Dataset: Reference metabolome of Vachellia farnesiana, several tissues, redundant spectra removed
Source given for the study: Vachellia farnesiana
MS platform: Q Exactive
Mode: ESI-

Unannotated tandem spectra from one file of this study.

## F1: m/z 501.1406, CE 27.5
Tall [above 40% of base peak]: 191.055 | Medium [10-40%]: 327.087 501.141 93.033 85.028 | Short [below 10%]: 265.086 173.045 143.049 59.012 96.959 119.049 192.059 87.007 127.039

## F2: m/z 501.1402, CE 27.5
Tall [above 40% of base peak]: 191.055 | Medium [10-40%]: 93.033 173.045 119.049 501.140 | Short [below 10%]: 457.150 163.039 87.007 85.028 111.044 67.018 192.059 327.087 337.092

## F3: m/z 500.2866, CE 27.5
Tall [above 40% of base peak]: 59.013 500.287 | Medium [10-40%]: 140.107 210.149 315.181 270.171 71.013 71.049 | Short [below 10%]: 245.139 183.139 128.034 101.023 115.075 185.117

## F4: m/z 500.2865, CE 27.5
Tall [above 40% of base peak]: 59.013 500.287 | Medium [10-40%]: 210.149 140.107 315.181 71.013 270.171 71.049 245.139 128.034 183.138 | Short [below 10%]: 185.118 101.023 89.023

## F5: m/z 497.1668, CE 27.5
Tall [above 40% of base peak]: 465.140 189.040 109.028 497.166 85.028 59.013 | Medium [10-40%]: 127.039 101.023 71.013 73.028 178.026 87.008 81.033 191.055

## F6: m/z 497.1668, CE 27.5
Tall [above 40% of base peak]: 465.140 189.040 109.028 497.166 85.028 59.013 | Medium [10-40%]: 127.039 101.023 71.013 73.028 178.026 87.008 81.033 191.055

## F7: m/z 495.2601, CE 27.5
Tall [above 40% of base peak]: 59.013 | Medium [10-40%]: 71.013 495.258 435.239 453.249 101.023 73.028 113.023 89.023 85.028 | Short [below 10%]: 151.075 152.084 83.013 191.056

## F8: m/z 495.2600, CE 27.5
Tall [above 40% of base peak]: 59.013 | Medium [10-40%]: 71.013 73.028 101.023 113.023 152.083 | Short [below 10%]: 151.076 435.239 89.023 495.261 453.250 85.028 83.013 161.045

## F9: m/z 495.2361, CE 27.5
Tall [above 40% of base peak]: 327.218 495.237 59.013 | Medium [10-40%]: 171.102 211.134 191.055 85.028 229.144 328.221 78.958 | Short [below 10%]: 110.984 71.013 185.021 183.138

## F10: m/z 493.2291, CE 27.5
Tall [above 40% of base peak]: 59.013 493.229 | Medium [10-40%]: 227.128 | Short [below 10%]: 101.023 475.218 71.013 223.082 85.028 209.117 225.149 161.045 73.028 113.023 265.093

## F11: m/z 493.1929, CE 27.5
Tall [above 40% of base peak]: 59.013 449.203 227.128 | Medium [10-40%]: 73.028 71.013 101.023 183.102 139.112 96.959 85.028 183.139 | Short [below 10%]: 450.208 113.023 89.023

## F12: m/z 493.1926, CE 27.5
Tall [above 40% of base peak]: 72.992 59.012 | Medium [10-40%]: 71.013 101.023 89.023 493.195 119.034 113.023 81.033 99.044 | Short [below 10%]: 85.028 140.071 161.045 475.182

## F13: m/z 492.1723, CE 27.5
Tall [above 40% of base peak]: 138.055 | Medium [10-40%]: 432.151 59.013 | Short [below 10%]: 123.031 71.013 89.023 139.058 293.087 433.154 149.045 191.055 71.058 125.023 85.028

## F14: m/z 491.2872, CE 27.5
Tall [above 40% of base peak]: 59.013 | Medium [10-40%]: 431.265 449.276 71.013 101.023 | Short [below 10%]: 113.023 85.028 269.176 73.028 161.045 83.013 432.268 89.023 287.223

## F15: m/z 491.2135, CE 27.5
Tall [above 40% of base peak]: 491.213 135.044 59.013 | Medium [10-40%]: 311.077 96.959 225.113 179.034 183.102 243.123 139.112 71.013 181.123 285.134 | Short [below 10%]: 167.034

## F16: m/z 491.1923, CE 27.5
Tall [above 40% of base peak]: 119.049 163.039 | Medium [10-40%]: 118.980 | Short [below 10%]: 120.052 59.012 164.043

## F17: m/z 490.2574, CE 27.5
Tall [above 40% of base peak]: 293.212 | Medium [10-40%]: 113.096 490.257 | Short [below 10%]: 294.215 78.958 214.048 57.033 59.012 140.011 167.107 195.138 249.222

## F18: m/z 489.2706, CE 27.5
Tall [above 40% of base peak]: 59.013 | Short [below 10%]: 446.161 255.030 227.034 284.033 71.013 429.250 191.055 147.044 85.028 225.149

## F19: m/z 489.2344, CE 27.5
Tall [above 40% of base peak]: 59.013 | Short [below 10%]: 284.033 71.012 101.023 255.030 191.055 73.028

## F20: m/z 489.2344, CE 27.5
Tall [above 40% of base peak]: 59.013 | Short [below 10%]: 71.013 101.023 445.198

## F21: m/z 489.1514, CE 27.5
Tall [above 40% of base peak]: 175.024 115.003 | Medium [10-40%]: 59.013 157.013 87.008 71.013 269.130 139.003 | Short [below 10%]: 313.119 427.151 371.125 409.141 80.964 111.008

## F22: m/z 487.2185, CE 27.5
Tall [above 40% of base peak]: 59.013 | Short [below 10%]: 101.023 71.013

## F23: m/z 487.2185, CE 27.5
Tall [above 40% of base peak]: 59.013 | Medium [10-40%]: 73.028 443.192 71.013 101.023 153.091 | Short [below 10%]: 367.176 427.196 113.023 161.045 175.112 83.012 223.133 85.028

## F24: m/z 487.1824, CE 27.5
Tall [above 40% of base peak]: 443.192 59.013 | Medium [10-40%]: 401.181 71.013 101.023 73.028 444.195 | Short [below 10%]: 85.028 221.118 113.023 83.013 177.127 89.023 161.045

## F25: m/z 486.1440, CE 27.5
Tall [above 40% of base peak]: 406.187 486.144 | Medium [10-40%]: 346.166 180.066 59.013 74.023 96.959 344.186 407.191 163.039 119.049 | Short [below 10%]: 388.176 240.124 238.145

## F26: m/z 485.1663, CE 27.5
Tall [above 40% of base peak]: 73.028 59.013 441.177 101.023 71.013 175.112 | Medium [10-40%]: 83.013 399.165 | Short [below 10%]: 89.023 113.023 442.181 161.045 85.028 176.115

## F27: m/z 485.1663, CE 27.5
Tall [above 40% of base peak]: 175.112 59.013 355.176 193.123 | Medium [10-40%]: 71.013 101.023 73.028 96.959 337.166 85.028 441.177 305.107 83.013 113.023

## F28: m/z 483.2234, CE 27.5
Tall [above 40% of base peak]: 111.008 | Short [below 10%]: 87.007 173.008 112.011 57.033

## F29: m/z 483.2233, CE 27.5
Tall [above 40% of base peak]: 111.008 | Short [below 10%]: 87.008 173.008 112.011

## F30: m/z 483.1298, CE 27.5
Tall [above 40% of base peak]: 173.045 | Medium [10-40%]: 337.093 163.039 93.033 119.049 137.023 | Short [below 10%]: 145.029 155.034 319.082 109.028 111.044 189.040 465.141 191.055

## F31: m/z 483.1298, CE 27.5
Tall [above 40% of base peak]: 189.040 173.045 109.028 465.140 85.028 207.050 59.012 | Medium [10-40%]: 145.029 163.039 319.082 119.049 101.023 127.039 135.044

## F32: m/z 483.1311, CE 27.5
Tall [above 40% of base peak]: 163.039 119.049 | Medium [10-40%]: 337.093 191.055 173.045 93.033 189.040 | Short [below 10%]: 109.028 465.141 319.082 85.028 145.029 87.008 164.042

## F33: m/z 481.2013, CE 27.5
Tall [above 40% of base peak]: 481.201 96.959 | Medium [10-40%]: 74.023 203.082 401.244 272.187 116.049 | Short [below 10%]: 357.255 277.110 159.092 402.248 79.956 142.065 204.085

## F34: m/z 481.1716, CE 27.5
Tall [above 40% of base peak]: 173.045 93.033 | Medium [10-40%]: 449.145 | Short [below 10%]: 178.026 67.018 134.036 111.044 481.173 191.056 87.008 137.023 155.034 59.013 135.044

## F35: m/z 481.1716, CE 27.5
Tall [above 40% of base peak]: 93.033 173.045 | Medium [10-40%]: 449.145 481.170 87.008 67.018 111.044 134.037 178.026 | Short [below 10%]: 71.013 69.033 450.149 60.992 191.056

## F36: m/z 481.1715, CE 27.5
Tall [above 40% of base peak]: 93.033 173.045 449.145 | Medium [10-40%]: 481.171 87.007 67.018 111.044 | Short [below 10%]: 178.026 134.036 71.013 191.055 60.992 450.149 135.044

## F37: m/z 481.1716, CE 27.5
Tall [above 40% of base peak]: 173.045 93.033 | Medium [10-40%]: 134.036 481.172 137.023 | Short [below 10%]: 67.018 307.119 111.044 87.007 178.026 155.034 71.013 449.145 174.048

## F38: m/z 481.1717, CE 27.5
Tall [above 40% of base peak]: 137.023 93.033 | Short [below 10%]: 138.027

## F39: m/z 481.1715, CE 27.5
Tall [above 40% of base peak]: 134.036 307.118 | Medium [10-40%]: 178.026 | Short [below 10%]: 173.045 135.045 308.121 97.065 177.018 275.092 155.034 133.028 231.102 93.033 111.044

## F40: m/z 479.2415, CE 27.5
Tall [above 40% of base peak]: 311.223 | Medium [10-40%]: 479.241 211.133 293.212 197.117 110.984 | Short [below 10%]: 78.958 312.226 185.021 199.133 181.123 129.091 169.122 167.010

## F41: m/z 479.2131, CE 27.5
Tall [above 40% of base peak]: 479.213 155.107 | Medium [10-40%]: 199.097 137.096 59.013 | Short [below 10%]: 71.012 271.025 156.110 241.108 316.022 299.020 73.028 101.023 135.065

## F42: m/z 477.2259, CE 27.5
Tall [above 40% of base peak]: 197.118 309.207 477.226 | Medium [10-40%]: 291.197 111.080 110.984 78.958 185.021 169.122 310.211 | Short [below 10%]: 211.133 59.013 198.121 225.149

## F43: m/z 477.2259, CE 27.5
Tall [above 40% of base peak]: 197.118 309.207 477.226 | Medium [10-40%]: 111.080 291.197 78.958 185.021 110.984 59.013 | Short [below 10%]: 211.134 169.123 310.211 263.202 167.011

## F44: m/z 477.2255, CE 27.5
Tall [above 40% of base peak]: 209.118 309.207 291.197 477.226 | Medium [10-40%]: 185.021 165.128 78.958 110.984 125.096 247.206 184.885 83.013 | Short [below 10%]: 163.112 181.123

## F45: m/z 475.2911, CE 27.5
Tall [above 40% of base peak]: 59.013 | Medium [10-40%]: 341.233 209.118 | Short [below 10%]: 475.291 91.039 171.102 71.012 342.237 60.016 85.028 118.979 101.023 139.075 191.055

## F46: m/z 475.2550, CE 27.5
Tall [above 40% of base peak]: 59.013 | Medium [10-40%]: 475.255 415.233 | Short [below 10%]: 71.013 373.223 191.055 101.023 89.023 171.102 433.241 85.028 173.045 113.023 118.980

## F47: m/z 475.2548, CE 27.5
Tall [above 40% of base peak]: 59.012 | Short [below 10%]: 373.224 71.013 191.055 101.023 415.230 173.045 85.028 89.023 113.023

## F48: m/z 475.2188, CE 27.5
Tall [above 40% of base peak]: 155.107 199.097 59.012 | Medium [10-40%]: 137.096 241.108 71.013 | Short [below 10%]: 118.980 101.023 433.243 87.044 227.164 213.113 85.028 73.028

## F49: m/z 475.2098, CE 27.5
Tall [above 40% of base peak]: 209.118 289.181 | Medium [10-40%]: 307.191 475.209 245.191 59.013 110.984 185.021 163.112 | Short [below 10%]: 78.958 125.096 191.143 290.185 83.049

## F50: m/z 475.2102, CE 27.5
Tall [above 40% of base peak]: 289.181 209.118 307.191 475.210 | Medium [10-40%]: 245.191 78.958 110.984 185.021 125.096 191.143 163.112 185.117 59.013 97.065

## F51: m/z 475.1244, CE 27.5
Tall [above 40% of base peak]: 119.049 163.039 59.013 | Medium [10-40%]: 311.077 475.125 297.062 153.019 | Short [below 10%]: 71.013 191.055 167.034 177.055 109.028 415.234 101.023

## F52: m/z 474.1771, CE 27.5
Tall [above 40% of base peak]: 312.124 148.052 | Medium [10-40%]: 178.050 59.012 135.044 297.100 190.050 | Short [below 10%]: 313.128 394.061 292.029 71.012 151.003 176.034 373.056

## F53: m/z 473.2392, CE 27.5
Tall [above 40% of base peak]: 473.239 59.013 71.013 | Medium [10-40%]: 89.023 101.023 119.034 293.176 113.023 231.175 249.185 135.081 | Short [below 10%]: 85.028 191.055 87.007

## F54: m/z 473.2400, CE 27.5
Tall [above 40% of base peak]: 59.013 | Short [below 10%]: 203.082 74.023 245.093 71.013 429.213 101.023 413.214

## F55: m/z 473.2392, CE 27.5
Tall [above 40% of base peak]: 59.013 | Short [below 10%]: 473.239 71.013

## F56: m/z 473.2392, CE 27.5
Tall [above 40% of base peak]: 59.013 | Short [below 10%]: 71.012 101.023 187.112

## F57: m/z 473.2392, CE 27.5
Tall [above 40% of base peak]: 59.013

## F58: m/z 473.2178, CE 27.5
Tall [above 40% of base peak]: 59.013 | Medium [10-40%]: 78.958 217.003 | Short [below 10%]: 174.991 152.995 171.005 96.968

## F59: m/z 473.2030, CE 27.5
Tall [above 40% of base peak]: 59.013 | Medium [10-40%]: 473.202 187.112 | Short [below 10%]: 101.023 71.012 189.092 161.096 223.082 161.133 205.123 73.028 85.028 107.049 113.023

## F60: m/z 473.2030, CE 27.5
Tall [above 40% of base peak]: 59.013 | Medium [10-40%]: 473.202 187.112 | Short [below 10%]: 101.023 71.012 189.092 161.096 223.082 161.133 205.123 73.028 85.028 107.049 113.023

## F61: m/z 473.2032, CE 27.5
Tall [above 40% of base peak]: 59.013 | Medium [10-40%]: 473.202 71.013 101.023 187.112 223.082 | Short [below 10%]: 85.028 189.091 161.096 205.123 73.028 113.023 161.133 87.008

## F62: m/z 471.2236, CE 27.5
Tall [above 40% of base peak]: 59.012 | Short [below 10%]: 73.028 101.023 71.013 113.023 471.226

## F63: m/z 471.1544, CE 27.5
Tall [above 40% of base peak]: 471.154 80.964 | Medium [10-40%]: 225.007 94.980 | Short [below 10%]: 164.985 71.013 191.055 79.956 152.985 148.990 78.985 134.975 85.028 171.102

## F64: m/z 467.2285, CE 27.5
Tall [above 40% of base peak]: 174.016 | Medium [10-40%]: 72.992 371.186 293.214 305.212 135.029 142.998 349.202 75.007 59.012 345.209 449.215 | Short [below 10%]: 115.002 173.008

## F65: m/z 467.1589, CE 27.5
Tall [above 40% of base peak]: 96.959 467.159 | Short [below 10%]: 79.956

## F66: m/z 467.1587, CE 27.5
Tall [above 40% of base peak]: 96.959 467.159 | Short [below 10%]: 191.056

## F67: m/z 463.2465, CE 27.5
Tall [above 40% of base peak]: 295.228 | Medium [10-40%]: 463.246 195.138 277.217 | Short [below 10%]: 296.231 78.958 110.984 185.021 209.117 59.013 217.003 167.011 113.096

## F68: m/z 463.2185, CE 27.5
Tall [above 40% of base peak]: 463.215 59.012 | Medium [10-40%]: 183.102 139.112 181.123 | Short [below 10%]: 101.023 71.012 445.206 155.107 85.028 73.028 113.023 135.044 191.056

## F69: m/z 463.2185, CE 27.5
Tall [above 40% of base peak]: 209.118 | Medium [10-40%]: 227.128 253.093 | Short [below 10%]: 59.013 210.121 83.049 163.112 101.023 71.013 89.023 165.128

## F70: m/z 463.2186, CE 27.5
Tall [above 40% of base peak]: 209.118 | Medium [10-40%]: 227.128 253.093 | Short [below 10%]: 210.121 59.013 83.049 163.112 71.013 89.023 101.023 165.128

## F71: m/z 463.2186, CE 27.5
Tall [above 40% of base peak]: 209.118 | Medium [10-40%]: 227.128 253.093 | Short [below 10%]: 59.012 300.027 210.121 271.025 71.012 83.049 301.035 101.023 89.023 163.112 183.102

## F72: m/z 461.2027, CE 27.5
Tall [above 40% of base peak]: 59.013 | Medium [10-40%]: 461.202 | Short [below 10%]: 71.013 225.113 73.028 101.023 89.023 161.045 72.974 113.023 85.028 96.959 207.102

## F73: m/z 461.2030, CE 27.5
Tall [above 40% of base peak]: 59.013 89.023 71.013 | Medium [10-40%]: 119.034 179.056 101.023 401.182 113.023 161.045 | Short [below 10%]: 128.034 139.076 143.034 371.172 191.107

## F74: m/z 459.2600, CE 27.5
Tall [above 40% of base peak]: 59.013 | Short [below 10%]: 71.012 113.023 399.239 85.028 101.023 89.023 417.250 161.045 73.028 96.959

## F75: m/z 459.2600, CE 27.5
Tall [above 40% of base peak]: 59.013 | Medium [10-40%]: 71.013 | Short [below 10%]: 101.023 113.023 399.239 89.023 417.250 85.028 73.028 161.045 119.034

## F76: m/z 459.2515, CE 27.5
Tall [above 40% of base peak]: 279.233 | Medium [10-40%]: 459.252 78.958 | Short [below 10%]: 280.236 179.011 152.995 134.984 122.984 59.012 415.226

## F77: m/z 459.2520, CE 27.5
Tall [above 40% of base peak]: 277.217 | Medium [10-40%]: 278.221 | Short [below 10%]: 78.958 459.251 59.013 199.037 125.000 152.995

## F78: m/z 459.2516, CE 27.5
Tall [above 40% of base peak]: 279.233 | Medium [10-40%]: 459.251 280.236 | Short [below 10%]: 78.958

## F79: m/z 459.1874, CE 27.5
Tall [above 40% of base peak]: 59.013 | Short [below 10%]: 71.013 101.023 237.077 355.176 113.023 73.028 373.186 89.023 85.028 459.187 121.028 399.164 89.060

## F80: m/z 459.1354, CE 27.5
Tall [above 40% of base peak]: 117.018 73.028 | Medium [10-40%]: 116.927 59.013 | Short [below 10%]: 118.050 71.013 89.023 341.108 101.023 99.008 118.022 179.055 113.023 72.008

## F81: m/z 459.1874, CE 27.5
Tall [above 40% of base peak]: 59.013 | Medium [10-40%]: 101.023 71.013 73.028 415.198 83.013 89.023 | Short [below 10%]: 113.023 85.028 161.045 191.055 155.106 173.045 193.122

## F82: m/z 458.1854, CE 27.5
Tall [above 40% of base peak]: 96.959 458.185 180.066 378.228 | Medium [10-40%]: 119.049 163.039 334.239 | Short [below 10%]: 223.133 74.023 379.232 79.956 272.187 59.013 93.033

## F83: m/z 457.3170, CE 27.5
Tall [above 40% of base peak]: 59.012 | Medium [10-40%]: 279.233

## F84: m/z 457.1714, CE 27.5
Tall [above 40% of base peak]: 457.171 59.013 73.028 | Medium [10-40%]: 71.013 101.023 122.036 191.107 137.060 | Short [below 10%]: 83.013 96.959 89.023 113.023 57.033 135.044

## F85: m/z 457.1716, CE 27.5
Tall [above 40% of base peak]: 457.171 | Medium [10-40%]: 59.013 73.028 101.023 71.013 191.107 | Short [below 10%]: 137.060 122.036 83.013 113.023 161.045 89.023 165.055 85.028

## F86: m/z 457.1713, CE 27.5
Tall [above 40% of base peak]: 457.172 59.012 | Medium [10-40%]: 71.013 101.023 113.023 73.028 85.028 191.107 122.036 137.060 | Short [below 10%]: 89.023 83.013 119.034 95.013

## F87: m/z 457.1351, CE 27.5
Tall [above 40% of base peak]: 151.039 | Medium [10-40%]: 57.033 99.044 59.012 125.023 | Short [below 10%]: 101.023 121.028 93.033 137.023 91.018 71.012 191.055 173.044 152.043

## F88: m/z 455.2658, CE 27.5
Tall [above 40% of base peak]: 135.044 326.155 | Medium [10-40%]: 294.165 137.060 119.049 107.049 147.044 95.013 212.014 63.961 133.064 | Short [below 10%]: 81.033 180.024 91.054

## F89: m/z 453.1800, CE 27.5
Tall [above 40% of base peak]: 120.995 | Short [below 10%]: 59.013 96.959 71.012

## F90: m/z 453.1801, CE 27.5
Tall [above 40% of base peak]: 120.995 | Short [below 10%]: 59.012

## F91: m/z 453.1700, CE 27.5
Tall [above 40% of base peak]: 96.959 453.169 74.023 | Medium [10-40%]: 203.082 373.213 244.155 116.049 | Short [below 10%]: 59.013 329.223 79.956 142.065 374.216 159.092 204.085
